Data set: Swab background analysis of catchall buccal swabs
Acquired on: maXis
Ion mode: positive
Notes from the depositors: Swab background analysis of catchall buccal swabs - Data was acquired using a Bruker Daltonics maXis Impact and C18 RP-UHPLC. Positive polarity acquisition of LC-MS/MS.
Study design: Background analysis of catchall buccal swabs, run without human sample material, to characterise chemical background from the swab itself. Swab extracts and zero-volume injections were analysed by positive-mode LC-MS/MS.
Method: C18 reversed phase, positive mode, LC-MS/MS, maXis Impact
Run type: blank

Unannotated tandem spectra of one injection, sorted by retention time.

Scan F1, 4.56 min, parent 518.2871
large (> 30 %):
123.092 / 149.070 / 248.138
medium (5–30 %):
100.076 / 103.076 / 106.066 / 108.074 / 115.054 / 123.121 / 124.094 / 150.069 / 155.072 / 173.079 / 175.051 / 176.054 / 222.161 / 223.161 / 248.079 / 249.143 / 271.154 / 272.159 / 279.129 / 292.219 / 297.136 / 323.112 / 327.144 / 332.125 / 370.223 / 396.204 / 397.211 / 445.195 / 446.201 / 475.204 / 515.299 / 515.793 / 516.289

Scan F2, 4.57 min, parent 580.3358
large (> 30 %):
580.336
medium (5–30 %):
123.095 / 124.094 / 126.069 / 175.049 / 191.050 / 199.097 / 211.074 / 219.075 / 219.110 / 219.136 / 220.074 / 228.139 / 231.121 / 244.130 / 246.079 / 251.083 / 255.070 / 257.132 / 258.143 / 268.086 / 271.156 / 273.059 / 287.143 / 289.090 / 301.152 / 349.755 / 361.118 / 388.039 / 401.943 / 433.240 / 458.908 / 477.260 / 505.133 / 506.806 / 519.195

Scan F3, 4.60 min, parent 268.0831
large (> 30 %):
100.991 / 132.045 / 145.016 / 147.054 / 155.073 / 163.029 / 175.051 / 219.076
medium (5–30 %):
87.041 / 98.974 / 101.062 / 104.049 / 113.060 / 119.003 / 126.045 / 130.042 / 137.063 / 139.005 / 143.004 / 147.078 / 148.039 / 148.057 / 156.030 / 161.033 / 167.005 / 172.098 / 175.090 / 176.054 / 179.049 / 181.040 / 193.098 / 205.026 / 213.104 / 220.083 / 241.049 / 263.102

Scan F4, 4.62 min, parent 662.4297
large (> 30 %):
103.074 / 133.087 / 147.101 / 662.425
medium (5–30 %):
89.060 / 92.910 / 104.078 / 113.059 / 114.092 / 129.088 / 149.068 / 158.972 / 161.113 / 189.110 / 200.108 / 288.053 / 318.105 / 327.122 / 350.897 / 375.981 / 382.882 / 387.021 / 400.927 / 471.165 / 496.328 / 506.322 / 508.248 / 519.190 / 523.888 / 532.822 / 559.819 / 566.992 / 601.444 / 602.005 / 622.019 / 646.410

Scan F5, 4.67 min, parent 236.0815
large (> 30 %):
100.992 / 111.044 / 139.007 / 141.022 / 145.018 / 155.070 / 163.029
medium (5–30 %):
83.050 / 99.045 / 113.059 / 119.001 / 120.996 / 123.012 / 124.046 / 126.044 / 127.075 / 142.023 / 149.010 / 151.004 / 153.024 / 156.075 / 157.018 / 159.034 / 164.031 / 167.002 / 167.038 / 175.027 / 177.042 / 181.039 / 185.013 / 185.049 / 187.028 / 203.023 / 203.059 / 211.065 / 229.075

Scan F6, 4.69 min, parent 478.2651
large (> 30 %):
155.072 / 173.081 / 217.105 / 433.207
medium (5–30 %):
111.043 / 113.090 / 129.055 / 129.073 / 139.053 / 151.086 / 155.098 / 156.075 / 157.065 / 174.085 / 189.036 / 193.059 / 193.142 / 209.135 / 219.095 / 225.041 / 233.136 / 260.050 / 261.136 / 271.121 / 334.400 / 347.123 / 364.103 / 371.163 / 382.175 / 389.176 / 390.197 / 397.234 / 411.163 / 431.493 / 434.217 / 478.263

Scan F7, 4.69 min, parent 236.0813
large (> 30 %):
100.992 / 111.045 / 123.011 / 139.007 / 141.022 / 145.017 / 155.071 / 157.017 / 159.034 / 163.029
medium (5–30 %):
83.049 / 100.044 / 113.060 / 119.001 / 120.997 / 127.075 / 137.038 / 137.060 / 140.009 / 143.003 / 151.007 / 153.022 / 156.075 / 164.034 / 165.028 / 167.003 / 167.037 / 173.082 / 177.045 / 181.039 / 181.063 / 185.012 / 185.049 / 203.019 / 211.031 / 211.067

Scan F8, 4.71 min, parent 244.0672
large (> 30 %):
116.964 / 155.071 / 179.000
medium (5–30 %):
83.048 / 89.941 / 93.075 / 99.045 / 101.059 / 111.043 / 115.970 / 118.017 / 124.084 / 125.024 / 129.019 / 130.995 / 131.968 / 132.960 / 133.975 / 134.976 / 138.986 / 142.955 / 148.972 / 154.001 / 156.995 / 158.975 / 159.994 / 160.990 / 161.993 / 172.987 / 177.004 / 179.998 / 194.984 / 204.009 / 205.019 / 218.998 / 227.000

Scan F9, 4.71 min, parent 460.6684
large (> 30 %):
155.070 / 167.037 / 180.044 / 244.067 / 289.035 / 458.198
medium (5–30 %):
111.045 / 116.962 / 123.011 / 145.022 / 154.029 / 158.048 / 160.989 / 168.036 / 168.053 / 169.052 / 173.081 / 179.000 / 184.044 / 188.046 / 189.048 / 190.049 / 199.097 / 222.055 / 243.068 / 245.069 / 246.062 / 249.044 / 257.054 / 271.028 / 271.069 / 288.040 / 290.039 / 359.078 / 377.089 / 457.192

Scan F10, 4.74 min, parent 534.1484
large (> 30 %):
534.148
medium (5–30 %):
80.052 / 116.966 / 145.017 / 155.076 / 163.028 / 167.090 / 178.997 / 180.045 / 185.015 / 199.031 / 211.028 / 235.053 / 245.001 / 251.079 / 255.053 / 257.176 / 265.063 / 271.059 / 273.065 / 274.065 / 280.898 / 286.073 / 289.039 / 295.088 / 317.084 / 325.109 / 327.080 / 334.120 / 343.105 / 357.121 / 359.150 / 377.091 / 389.164 / 478.135 / 489.208

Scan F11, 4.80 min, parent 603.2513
large (> 30 %):
603.251
small (≤ 5 %):
106.072 / 149.066 / 149.108 / 154.119 / 155.074 / 167.080 / 167.116 / 172.096 / 189.101 / 216.131 / 231.115 / 240.087 / 262.155 / 322.142 / 343.186 / 368.150 / 379.676 / 387.156 / 395.006 / 420.218 / 445.384 / 451.916 / 463.108 / 469.315 / 469.811 / 476.762 / 492.143 / 498.701 / 520.208 / 528.810 / 543.240 / 554.198 / 555.903 / 559.263 / 564.552

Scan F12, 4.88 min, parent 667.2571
large (> 30 %):
155.071 / 173.082 / 217.108 / 261.134 / 389.180 / 477.231 / 622.029 / 653.336
medium (5–30 %):
89.059 / 111.044 / 133.086 / 137.060 / 199.098 / 243.123 / 287.152 / 305.160 / 345.153 / 433.207 / 434.210 / 521.258 / 565.285 / 609.312 / 654.343 / 667.256
small (≤ 5 %):
218.112 / 331.173 / 349.181 / 415.190 / 503.245 / 539.998 / 623.030

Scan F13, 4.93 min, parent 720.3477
large (> 30 %):
720.348
small (≤ 5 %):
89.060 / 91.062 / 101.069 / 103.074 / 129.089 / 147.105 / 149.072 / 155.068 / 156.072 / 175.086 / 218.113 / 261.135 / 262.158 / 266.132 / 282.907 / 348.199 / 391.176 / 401.983 / 417.951 / 434.206 / 468.803 / 479.236 / 480.250 / 507.123 / 578.741 / 655.352 / 696.791 / 705.308 / 710.943 / 714.960 / 716.813 / 717.404 / 718.303

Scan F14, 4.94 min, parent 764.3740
large (> 30 %):
764.374
small (≤ 5 %):
137.058 / 138.062 / 155.074 / 173.079 / 174.081 / 177.115 / 217.105 / 218.112 / 219.117 / 262.134 / 480.241 / 762.507

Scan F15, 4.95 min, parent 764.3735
large (> 30 %):
764.376
small (≤ 5 %):
79.055 / 89.056 / 123.042 / 131.105 / 134.104 / 155.070 / 167.082 / 173.081 / 177.109 / 200.097 / 217.117 / 218.102 / 239.139 / 248.978 / 251.088 / 288.932 / 309.183 / 338.005 / 416.218 / 435.199 / 454.667 / 521.011 / 523.237 / 535.888 / 548.279 / 622.027 / 675.264 / 677.985 / 695.975 / 733.617 / 739.953 / 744.392 / 750.663 / 761.691 / 762.031

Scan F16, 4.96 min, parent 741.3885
large (> 30 %):
155.070 / 173.081 / 217.108 / 261.135 / 389.176 / 433.203
medium (5–30 %):
89.061 / 111.046 / 116.041 / 127.076 / 133.086 / 137.061 / 138.063 / 139.074 / 153.092 / 156.078 / 181.081 / 199.100 / 215.102 / 243.120 / 254.099 / 262.141 / 305.160 / 309.155 / 345.145 / 375.212 / 415.191 / 460.233 / 477.232 / 521.254 / 565.288 / 595.699 / 610.315 / 644.021 / 652.307 / 661.351

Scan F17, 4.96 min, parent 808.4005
large (> 30 %):
808.401
small (≤ 5 %):
89.071 / 104.079 / 111.044 / 112.047 / 129.096 / 131.105 / 134.096 / 157.078 / 173.081 / 174.087 / 181.093 / 204.102 / 216.095 / 219.110 / 305.165 / 309.197 / 338.843 / 340.852 / 390.177 / 441.975 / 460.225 / 478.230 / 490.979 / 561.001 / 639.066 / 644.050 / 648.084 / 675.213 / 722.973 / 801.677 / 802.267 / 805.217 / 805.706 / 806.510 / 806.683

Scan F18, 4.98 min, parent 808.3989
large (> 30 %):
808.396
medium (5–30 %):
155.071 / 219.107 / 261.137 / 398.014 / 490.825 / 644.008
small (≤ 5 %):
62.050 / 81.074 / 103.096 / 133.086 / 158.084 / 172.092 / 173.079 / 185.115 / 200.089 / 217.104 / 254.112 / 262.921 / 365.166 / 394.093 / 412.159 / 433.190 / 440.935 / 479.230 / 522.265 / 554.999 / 574.721 / 598.838 / 612.981 / 622.038 / 642.670 / 655.339 / 701.965 / 763.310 / 794.296

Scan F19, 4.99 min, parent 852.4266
large (> 30 %):
852.424
medium (5–30 %):
217.109 / 242.836 / 254.104
small (≤ 5 %):
132.076 / 152.087 / 155.073 / 157.085 / 175.086 / 211.097 / 231.091 / 241.086 / 261.140 / 263.893 / 291.849 / 388.266 / 389.179 / 391.151 / 391.188 / 433.207 / 476.684 / 505.259 / 511.952 / 521.261 / 562.721 / 567.025 / 569.741 / 605.018 / 622.020 / 700.622 / 719.274 / 815.754 / 831.441 / 843.775 / 848.473 / 849.490

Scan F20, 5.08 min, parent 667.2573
large (> 30 %):
667.257
medium (5–30 %):
622.029
small (≤ 5 %):
100.072 / 104.081 / 107.053 / 123.091 / 124.081 / 145.072 / 149.070 / 156.078 / 257.052 / 259.100 / 261.090 / 278.139 / 295.200 / 297.130 / 298.137 / 304.999 / 323.124 / 351.960 / 393.981 / 396.204 / 400.768 / 405.160 / 407.170 / 410.788 / 458.044 / 477.990 / 493.217 / 558.012 / 559.015 / 574.425 / 590.654 / 592.162 / 623.033 / 624.060

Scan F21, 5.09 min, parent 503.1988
large (> 30 %):
503.198
medium (5–30 %):
119.087 / 156.172 / 172.092 / 172.110 / 177.125 / 204.037 / 205.953 / 247.187 / 294.825 / 301.050 / 309.984 / 311.913 / 321.935 / 321.975 / 322.214 / 328.151 / 329.160 / 329.236 / 331.216 / 341.028 / 348.002 / 352.034 / 359.229 / 363.409 / 384.206 / 409.838 / 415.184 / 415.229 / 417.220 / 431.129 / 437.855 / 449.906 / 459.204 / 460.206 / 500.221

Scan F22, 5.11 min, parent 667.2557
large (> 30 %):
622.027 / 667.255
medium (5–30 %):
103.078 / 297.137 / 405.158 / 540.006 / 593.261 / 623.029 / 624.035
small (≤ 5 %):
107.969 / 123.094 / 353.199 / 394.011 / 510.828

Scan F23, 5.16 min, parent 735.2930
large (> 30 %):
735.293
small (≤ 5 %):
109.075 / 149.072 / 218.109 / 309.127 / 346.380 / 373.118 / 435.208 / 485.160 / 509.086 / 531.492 / 680.685 / 691.314

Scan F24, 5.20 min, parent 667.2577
large (> 30 %):
667.258
medium (5–30 %):
622.034
small (≤ 5 %):
151.096 / 193.094 / 217.104 / 219.077 / 221.083 / 240.090 / 247.162 / 255.102 / 262.886 / 291.048 / 318.094 / 331.133 / 337.114 / 359.109 / 375.095 / 378.840 / 386.130 / 399.039 / 406.177 / 431.151 / 440.210 / 441.202 / 482.453 / 487.518 / 493.220 / 515.327 / 518.142 / 519.156 / 519.189 / 574.411 / 576.691 / 618.729 / 647.268 / 656.320

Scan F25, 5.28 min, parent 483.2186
large (> 30 %):
483.219
medium (5–30 %):
87.043 / 111.046 / 124.090 / 131.110 / 134.053 / 149.069 / 155.070 / 166.015 / 172.100 / 173.081 / 173.105 / 186.111 / 188.026 / 231.046 / 232.129 / 247.935 / 254.036 / 254.098 / 271.954 / 273.000 / 284.927 / 285.189 / 291.075 / 314.865 / 333.815 / 341.987 / 350.957 / 361.033 / 368.780 / 388.783 / 389.193 / 423.698 / 433.196 / 440.856 / 466.761

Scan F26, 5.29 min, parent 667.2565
large (> 30 %):
667.257
medium (5–30 %):
622.028
small (≤ 5 %):
107.969 / 123.091 / 175.081 / 219.078 / 287.190 / 314.213 / 325.111 / 327.143 / 340.855 / 342.121 / 343.124 / 345.126 / 351.956 / 366.173 / 384.136 / 404.398 / 405.154 / 405.242 / 431.148 / 450.183 / 475.203 / 476.209 / 493.211 / 501.181 / 513.253 / 519.199 / 538.851 / 540.002 / 614.720 / 623.035 / 623.268 / 640.349 / 641.270 / 664.074

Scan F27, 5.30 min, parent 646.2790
large (> 30 %):
149.071 / 155.070 / 173.082 / 193.098 / 217.109 / 219.076 / 259.108 / 281.114 / 323.116 / 365.169
medium (5–30 %):
108.074 / 111.044 / 129.056 / 156.076 / 167.082 / 175.088 / 199.098 / 213.102 / 218.107 / 220.078 / 255.135 / 256.134 / 260.111 / 261.134 / 277.118 / 285.085 / 303.133 / 321.141 / 324.114 / 347.159 / 366.176 / 367.138 / 391.149 / 409.187 / 429.174 / 435.179

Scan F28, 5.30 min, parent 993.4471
large (> 30 %):
993.448
medium (5–30 %):
667.259 / 668.268
small (≤ 5 %):
149.072 / 157.078 / 173.077 / 176.066 / 219.071 / 220.076 / 345.152 / 374.941 / 386.853 / 390.294 / 439.896 / 455.206 / 484.941 / 560.794 / 568.286 / 571.898 / 607.273 / 611.009 / 615.218 / 620.803 / 634.711 / 646.703 / 650.141 / 683.229 / 694.935 / 719.408 / 754.165 / 767.309 / 769.927 / 848.084 / 923.416 / 982.362 / 989.128

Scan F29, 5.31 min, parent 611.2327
large (> 30 %):
123.092 / 149.072 / 611.232
medium (5–30 %):
106.052 / 108.071 / 167.080 / 173.082 / 198.954 / 227.035 / 240.084 / 255.051 / 271.156 / 272.159 / 289.033 / 297.134 / 308.924 / 316.144 / 322.100 / 323.112 / 324.127 / 325.112 / 326.902 / 334.119 / 359.097 / 388.999 / 400.151 / 419.225 / 445.195 / 446.203 / 451.162 / 467.178 / 471.075 / 471.176 / 473.901 / 567.243 / 568.120

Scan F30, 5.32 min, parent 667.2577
large (> 30 %):
667.257
medium (5–30 %):
622.030
small (≤ 5 %):
133.094 / 147.110 / 164.928 / 175.052 / 223.160 / 248.928 / 267.058 / 270.013 / 331.951 / 334.928 / 362.814 / 393.048 / 405.159 / 415.107 / 441.825 / 456.002 / 469.036 / 493.217 / 494.223 / 519.184 / 519.191 / 520.198 / 540.001 / 547.446 / 565.115 / 578.756 / 615.707 / 623.030 / 623.261 / 624.060 / 642.463 / 651.387 / 654.060 / 660.113

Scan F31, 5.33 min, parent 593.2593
large (> 30 %):
123.092 / 149.070 / 271.156 / 297.137
medium (5–30 %):
80.015 / 90.973 / 106.065 / 108.067 / 109.075 / 111.081 / 124.098 / 134.046 / 150.073 / 173.080 / 193.099 / 204.981 / 205.152 / 240.105 / 240.984 / 245.100 / 272.158 / 296.705 / 298.137 / 318.169 / 323.111 / 323.793 / 324.120 / 362.140 / 399.925 / 429.178 / 445.197 / 446.191 / 447.346 / 472.176 / 475.968 / 539.197

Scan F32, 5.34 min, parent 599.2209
large (> 30 %):
599.221
medium (5–30 %):
149.074 / 155.070 / 167.121 / 173.078 / 193.930 / 238.927 / 244.892 / 277.119 / 282.022 / 319.126 / 377.147 / 446.997 / 451.157 / 506.971
small (≤ 5 %):
124.039 / 186.120 / 213.104 / 218.152 / 220.077 / 261.135 / 272.173 / 308.118 / 324.105 / 324.896 / 349.194 / 376.127 / 416.973 / 418.061 / 433.208 / 434.136 / 448.827 / 467.233 / 496.781 / 510.846 / 518.030

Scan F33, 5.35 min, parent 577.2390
large (> 30 %):
123.091 / 149.072 / 193.098 / 219.076 / 297.133 / 323.114
medium (5–30 %):
106.063 / 107.072 / 109.073 / 111.040 / 124.083 / 150.072 / 155.074 / 160.060 / 167.087 / 173.108 / 194.097 / 217.100 / 220.085 / 247.056 / 255.131 / 282.122 / 284.186 / 286.029 / 315.151 / 331.219 / 341.153 / 342.167 / 344.185 / 367.142 / 405.398 / 429.180 / 465.109 / 496.732 / 533.219 / 556.728

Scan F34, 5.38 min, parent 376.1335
large (> 30 %):
100.991 / 111.042 / 145.017 / 155.069 / 163.029 / 181.037 / 219.076 / 251.080 / 273.065 / 291.075 / 354.129 / 376.134
medium (5–30 %):
83.045 / 123.016 / 127.077 / 132.042 / 141.025 / 149.072 / 149.107 / 156.074 / 159.083 / 164.036 / 173.083 / 175.020 / 175.052 / 181.060 / 213.071 / 224.076 / 225.068 / 229.039 / 237.120 / 241.097 / 255.057 / 255.092 / 312.111 / 332.125

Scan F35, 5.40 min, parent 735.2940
large (> 30 %):
735.295
small (≤ 5 %):
434.220 / 691.305 / 692.298 / 733.313

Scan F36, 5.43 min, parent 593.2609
large (> 30 %):
123.091 / 149.072 / 271.156 / 297.134 / 323.112
medium (5–30 %):
108.068 / 123.119 / 124.099 / 150.075 / 155.066 / 272.157 / 298.138 / 308.086 / 324.117 / 419.229 / 445.203 / 446.205 / 447.202
small (≤ 5 %):
307.155 / 325.121 / 339.023 / 370.225 / 379.695 / 540.034

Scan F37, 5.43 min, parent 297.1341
large (> 30 %):
108.071 / 123.093 / 149.071
medium (5–30 %):
79.054 / 94.063 / 106.066 / 107.071 / 109.073 / 111.044 / 120.048 / 121.017 / 121.081 / 122.085 / 124.074 / 124.097 / 130.042 / 132.046 / 134.047 / 140.989 / 147.055 / 148.061 / 148.926 / 150.076 / 164.854 / 176.056 / 188.124 / 191.100 / 208.893 / 229.017 / 295.173
small (≤ 5 %):
193.009 / 201.128 / 239.173 / 257.243 / 274.906 / 280.107

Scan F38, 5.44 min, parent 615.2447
large (> 30 %):
325.109 / 615.246
medium (5–30 %):
106.060 / 108.068 / 123.090 / 149.072 / 150.073 / 222.057 / 249.129 / 270.098 / 272.042 / 272.165 / 293.146 / 319.117 / 320.140 / 326.122 / 334.128 / 338.020 / 344.123 / 352.221 / 364.020 / 396.957 / 402.031 / 408.121 / 420.231 / 434.045 / 442.203 / 449.198 / 467.183 / 493.155 / 494.171 / 494.223 / 534.283 / 572.260 / 606.364 / 613.259

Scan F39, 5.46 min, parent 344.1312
large (> 30 %):
145.018 / 155.071 / 163.029 / 251.081 / 273.065
medium (5–30 %):
111.044 / 113.060 / 127.075 / 141.022 / 156.075 / 181.040 / 181.064 / 185.013 / 214.087 / 236.081 / 252.085 / 255.054 / 258.096 / 274.067 / 291.075 / 322.118 / 344.131
small (≤ 5 %):
100.992 / 207.055 / 292.079 / 317.090

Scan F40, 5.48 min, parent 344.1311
large (> 30 %):
145.018 / 155.071 / 163.028 / 251.081 / 273.065
medium (5–30 %):
100.991 / 111.045 / 113.060 / 127.076 / 141.022 / 156.074 / 173.082 / 181.038 / 181.063 / 185.013 / 203.024 / 214.084 / 236.081 / 252.083 / 255.055 / 291.075 / 317.089 / 322.118 / 344.130
small (≤ 5 %):
119.003 / 207.054 / 258.092
